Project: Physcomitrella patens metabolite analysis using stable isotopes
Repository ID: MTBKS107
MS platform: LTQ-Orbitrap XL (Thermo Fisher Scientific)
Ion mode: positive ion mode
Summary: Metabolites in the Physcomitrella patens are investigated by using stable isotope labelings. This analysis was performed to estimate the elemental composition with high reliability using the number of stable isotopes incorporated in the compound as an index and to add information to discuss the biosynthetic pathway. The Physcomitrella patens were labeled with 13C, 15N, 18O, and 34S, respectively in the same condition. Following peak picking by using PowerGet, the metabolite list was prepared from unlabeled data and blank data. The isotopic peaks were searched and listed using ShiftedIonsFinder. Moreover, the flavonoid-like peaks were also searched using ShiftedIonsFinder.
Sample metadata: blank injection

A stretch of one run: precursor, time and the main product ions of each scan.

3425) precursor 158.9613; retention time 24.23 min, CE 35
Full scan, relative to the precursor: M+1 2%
data <- data.frame(mz = c(97.051, 114.998, 118.116, 117.071, 128.991, 100.958, 107.095),
  RelativeIntensity = c(1.000, 0.179, 0.098, 0.095, 0.074, 0.033, 0.026))

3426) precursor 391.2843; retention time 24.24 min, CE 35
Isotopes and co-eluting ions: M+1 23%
data <- data.frame(mz = c(149.077, 279.056, 167.047, 373.228, 259.982, 229.118),
  RelativeIntensity = c(1.000, 0.341, 0.293, 0.046, 0.045, 0.032))

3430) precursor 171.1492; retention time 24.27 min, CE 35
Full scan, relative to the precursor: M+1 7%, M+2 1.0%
data <- data.frame(mz = c(153.143, 130.091, 135.121, 143.181, 129.089, 113.063, 148.188, 127.166, 99.102, 76.973),
  RelativeIntensity = c(1.000, 0.505, 0.185, 0.165, 0.125, 0.100, 0.077, 0.063, 0.052, 0.050))

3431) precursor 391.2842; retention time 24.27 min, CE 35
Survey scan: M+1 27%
data <- data.frame(mz = c(149.065, 278.940, 167.023, 373.098, 278.295),
  RelativeIntensity = c(1.000, 0.253, 0.221, 0.052, 0.028))

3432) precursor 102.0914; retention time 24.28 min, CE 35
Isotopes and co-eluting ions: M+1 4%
data <- data.frame(mz = c(84.095, 99.083, 71.975, 87.869),
  RelativeIntensity = c(1.000, 0.409, 0.354, 0.168))

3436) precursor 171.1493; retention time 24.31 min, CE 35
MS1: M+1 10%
data <- data.frame(mz = c(129.975, 153.134, 143.048, 73.085, 111.147, 135.107, 125.149, 127.094, 155.811, 113.120),
  RelativeIntensity = c(1.000, 0.715, 0.361, 0.183, 0.103, 0.103, 0.092, 0.092, 0.073, 0.050))

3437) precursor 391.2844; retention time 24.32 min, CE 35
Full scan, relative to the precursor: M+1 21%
data <- data.frame(mz = c(149.107, 278.994, 167.058, 260.301, 373.189, 349.908, 278.261),
  RelativeIntensity = c(1.000, 0.295, 0.278, 0.100, 0.047, 0.025, 0.023))

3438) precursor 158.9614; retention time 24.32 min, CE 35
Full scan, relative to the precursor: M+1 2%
data <- data.frame(mz = c(97.020, 115.096, 118.045, 128.966, 117.010, 107.104, 101.029),
  RelativeIntensity = c(1.000, 0.151, 0.102, 0.087, 0.082, 0.025, 0.022))

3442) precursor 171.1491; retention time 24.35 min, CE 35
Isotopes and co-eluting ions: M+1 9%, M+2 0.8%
data <- data.frame(mz = c(130.037, 153.141, 143.174, 142.089, 129.112, 127.096, 141.090, 125.161, 123.128, 158.995),
  RelativeIntensity = c(1.000, 0.922, 0.209, 0.189, 0.157, 0.146, 0.132, 0.086, 0.083, 0.054))

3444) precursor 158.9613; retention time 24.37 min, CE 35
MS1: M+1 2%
data <- data.frame(mz = c(97.009, 114.989, 118.016, 117.038, 129.023, 101.073, 107.140, 138.131),
  RelativeIntensity = c(1.000, 0.196, 0.104, 0.082, 0.079, 0.038, 0.026, 0.021))

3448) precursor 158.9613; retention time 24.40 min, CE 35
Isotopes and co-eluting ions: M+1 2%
data <- data.frame(mz = c(97.039, 114.990, 117.098, 129.033, 117.994, 101.002, 107.062),
  RelativeIntensity = c(1.000, 0.210, 0.094, 0.091, 0.088, 0.035, 0.032))

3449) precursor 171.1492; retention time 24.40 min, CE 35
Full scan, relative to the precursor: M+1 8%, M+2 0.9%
data <- data.frame(mz = c(153.149, 130.075, 142.984, 111.027, 113.148, 135.130, 127.101, 152.125, 128.095, 161.796),
  RelativeIntensity = c(1.000, 0.830, 0.286, 0.153, 0.145, 0.119, 0.096, 0.061, 0.058, 0.038))
